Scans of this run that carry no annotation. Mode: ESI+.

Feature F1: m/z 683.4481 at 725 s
- 681.812:47
- 665.776:48
- 598.671:43
- 549.201:44
- 363.083:46
- 361.393:64
- 360.394:74
- 303.294:100
- 237.250:44
- 227.055:58
- 175.072:48
- 173.157:62
- 122.120:45
- 101.060:42

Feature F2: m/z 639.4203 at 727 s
- 637.675:49
- 602.815:44
- 597.623:63
- 569.450:45
- 567.482:37
- 386.145:39
- 365.006:52
- 317.281:46
- 315.271:42
- 313.340:35
- 287.225:38
- 227.004:50
- 207.145:100
- 181.132:35

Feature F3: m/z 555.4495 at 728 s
- 553.734:20
- 553.559:19
- 553.528:17
- 553.481:28
- 552.742:25
- 552.482:17
- 510.672:16
- 509.666:46
- 508.660:100
- 487.518:11
- 330.327:11
- 329.326:39
- 303.299:9
- 227.004:12

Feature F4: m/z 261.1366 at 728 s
- 259.180:81
- 259.139:69
- 237.171:73
- 230.926:73
- 179.127:67
- 102.978:100
- 93.007:71

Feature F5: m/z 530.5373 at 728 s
- 528.668:46
- 528.560:60
- 528.501:28
- 527.681:41
- 527.438:31
- 509.967:29
- 403.200:29
- 389.270:27
- 329.278:32
- 301.284:71
- 287.213:30
- 242.988:33
- 227.004:100
- 97.123:28

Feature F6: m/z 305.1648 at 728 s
- 303.230:100
- 303.172:78
- 302.207:58
- 238.808:40

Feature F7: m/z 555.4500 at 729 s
- 553.741:18
- 553.599:9
- 553.538:11
- 553.506:9
- 552.964:8
- 552.740:26
- 552.549:8
- 552.490:16
- 510.669:19
- 509.668:55
- 509.513:8
- 508.660:100
- 329.327:9
- 301.283:14

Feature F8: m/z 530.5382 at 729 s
- 528.679:100
- 528.550:32
- 527.665:68
- 526.693:26
- 363.020:25
- 311.319:23
- 305.238:30
- 289.959:23
- 227.929:25
- 227.005:58
- 216.799:26
- 184.938:23
- 135.109:24
- 131.118:26

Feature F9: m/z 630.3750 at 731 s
- 630.367:100
- 628.500:12
- 627.495:26
- 627.371:11
- 430.922:11
- 362.934:18
- 325.285:11
- 324.293:48
- 306.282:43
- 226.954:32
- 166.133:16
- 158.968:25
- 122.097:17
- 110.062:22

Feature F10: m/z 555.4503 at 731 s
- 553.892:15
- 553.626:11
- 553.376:15
- 552.364:13
- 510.604:7
- 510.553:15
- 509.550:30
- 508.548:100
- 488.269:8
- 312.326:10
- 301.218:7
- 257.260:7
- 218.928:8
- 171.066:8

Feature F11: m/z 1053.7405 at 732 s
- 1053.726:88
- 888.572:33
- 641.400:24
- 545.346:24
- 531.370:24
- 527.334:42
- 471.270:24
- 361.240:100
- 359.219:28
- 304.167:28
- 303.159:86
- 276.166:25
- 275.161:24
- 223.133:34

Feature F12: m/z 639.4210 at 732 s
- 637.535:88
- 637.356:46
- 636.435:52
- 597.488:100
- 569.320:84
- 533.365:54
- 345.255:52
- 273.155:73
- 249.142:46
- 247.130:59
- 245.156:90
- 205.126:48
- 158.968:63
- 121.105:45

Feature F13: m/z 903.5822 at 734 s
- 770.866:14
- 702.857:18
- 634.879:14
- 631.252:100
- 613.238:21
- 587.265:26
- 582.213:13
- 581.215:27
- 559.224:14
- 555.238:33
- 537.225:18
- 520.279:15
- 466.548:18
- 226.951:45

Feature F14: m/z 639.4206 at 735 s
- 637.476:53
- 597.482:64
- 569.320:87
- 527.438:60
- 483.503:55
- 363.931:69
- 344.896:55
- 323.223:55
- 317.210:80
- 316.216:55
- 246.163:92
- 233.113:68
- 145.814:53
- 122.102:100

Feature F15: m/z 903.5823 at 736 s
- 770.853:10
- 634.883:7
- 632.243:8
- 631.250:100
- 613.238:18
- 599.224:13
- 587.259:18
- 581.216:20
- 555.233:18
- 537.219:13
- 498.899:7
- 362.928:9
- 294.937:7
- 226.951:19

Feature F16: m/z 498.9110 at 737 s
- 497.328:11
- 496.836:9
- 496.564:14
- 456.310:11
- 423.653:9
- 386.847:10
- 362.926:29
- 323.234:10
- 296.993:9
- 294.937:11
- 227.956:14
- 226.951:100
- 158.961:30
- 90.985:11

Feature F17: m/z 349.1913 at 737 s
- 347.258:48
- 347.178:100
- 347.133:67
- 318.163:67
- 315.152:73
- 277.222:75
- 255.135:77
- 119.091:59

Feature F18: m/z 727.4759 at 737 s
- 724.511:78
- 698.473:95
- 686.443:57
- 679.339:62
- 655.401:57
- 566.982:65
- 469.930:57
- 463.283:59
- 454.980:71
- 378.914:59
- 321.169:61
- 226.956:100
- 213.128:62
- 173.077:59

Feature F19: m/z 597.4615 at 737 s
- 595.380:100
- 594.648:10
- 564.847:9
- 530.519:11
- 510.397:10
- 431.944:9
- 429.243:9
- 362.930:24
- 345.237:11
- 324.897:14
- 294.940:13
- 277.273:10
- 226.954:17
- 158.962:14

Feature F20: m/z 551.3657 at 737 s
- 549.537:10
- 549.335:10
- 510.557:12
- 509.549:33
- 508.546:100
- 481.257:16
- 464.514:15
- 452.852:10
- 448.100:9
- 379.375:11
- 282.312:16
- 265.951:10
- 255.294:10
- 210.108:11

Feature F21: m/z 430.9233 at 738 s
- 429.376:11
- 429.319:15
- 429.262:11
- 429.181:9
- 362.924:12
- 243.035:7
- 227.959:8
- 226.952:100
- 226.266:7
- 219.147:8
- 165.090:8
- 158.963:22
- 151.082:7
- 90.974:7

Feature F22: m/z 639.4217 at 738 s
- 637.535:41
- 637.393:43
- 597.904:50
- 569.306:86
- 432.923:39
- 401.950:49
- 375.199:63
- 331.184:45
- 317.216:41
- 303.203:43
- 288.975:43
- 226.949:62
- 207.102:100
- 189.169:41

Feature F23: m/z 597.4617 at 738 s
- 595.383:100
- 551.467:13
- 550.626:12
- 492.555:13
- 483.502:11
- 430.920:14
- 362.921:12
- 351.218:12
- 345.240:15
- 342.220:14
- 284.811:11
- 226.950:13
- 214.164:11
- 158.964:13

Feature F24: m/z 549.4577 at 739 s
- 512.312:12
- 508.546:100
- 492.532:12
- 481.262:15
- 433.274:11
- 378.376:25
- 338.164:11
- 333.227:13
- 327.230:17
- 307.267:20
- 254.289:25
- 235.130:16
- 224.155:10
- 156.074:18

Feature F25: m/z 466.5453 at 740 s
- 464.304:56
- 463.780:55
- 463.302:52
- 265.967:62
- 242.287:100
- 226.955:76

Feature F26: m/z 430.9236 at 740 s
- 429.315:8
- 428.234:6
- 362.933:12
- 309.196:5
- 294.939:8
- 288.173:5
- 265.965:5
- 228.954:9
- 227.066:5
- 226.953:100
- 226.898:5
- 177.088:6
- 158.963:30
- 78.070:6

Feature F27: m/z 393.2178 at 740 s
- 391.230:100
- 391.188:81
- 391.106:76
- 390.168:78
- 375.108:70
- 331.412:89
- 325.188:69
- 314.118:74
- 308.885:72
- 209.835:72
- 197.979:81
- 158.965:78
- 150.032:83
- 149.026:70

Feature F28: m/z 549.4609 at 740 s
- 547.350:19
- 546.431:24
- 545.430:13
- 512.333:24
- 508.543:100
- 483.286:14
- 481.260:33
- 413.131:12
- 283.315:17
- 235.144:14
- 223.142:13
- 221.119:13
- 177.170:15
- 129.989:12

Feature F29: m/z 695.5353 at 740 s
- 693.461:72
- 692.461:41
- 691.505:45
- 650.516:52
- 649.520:100
- 629.530:43
- 613.451:78
- 473.111:41
- 340.209:39
- 339.192:99
- 311.300:50
- 265.968:38
- 257.152:57
- 218.126:41

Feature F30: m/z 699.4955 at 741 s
- 650.515:10
- 615.448:17
- 614.445:39
- 613.440:100
- 566.901:15
- 527.405:29
- 498.910:23
- 430.912:36
- 362.931:23
- 355.220:11
- 339.195:10
- 226.951:49
- 195.058:12
- 158.965:36

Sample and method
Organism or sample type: Cyanobacteria
Acquired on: maXis
Preparation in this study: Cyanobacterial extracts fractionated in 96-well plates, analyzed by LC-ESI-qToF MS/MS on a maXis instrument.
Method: LC-ESI-qToF MS/MS, maXis
Dataset: Cyanobacteria
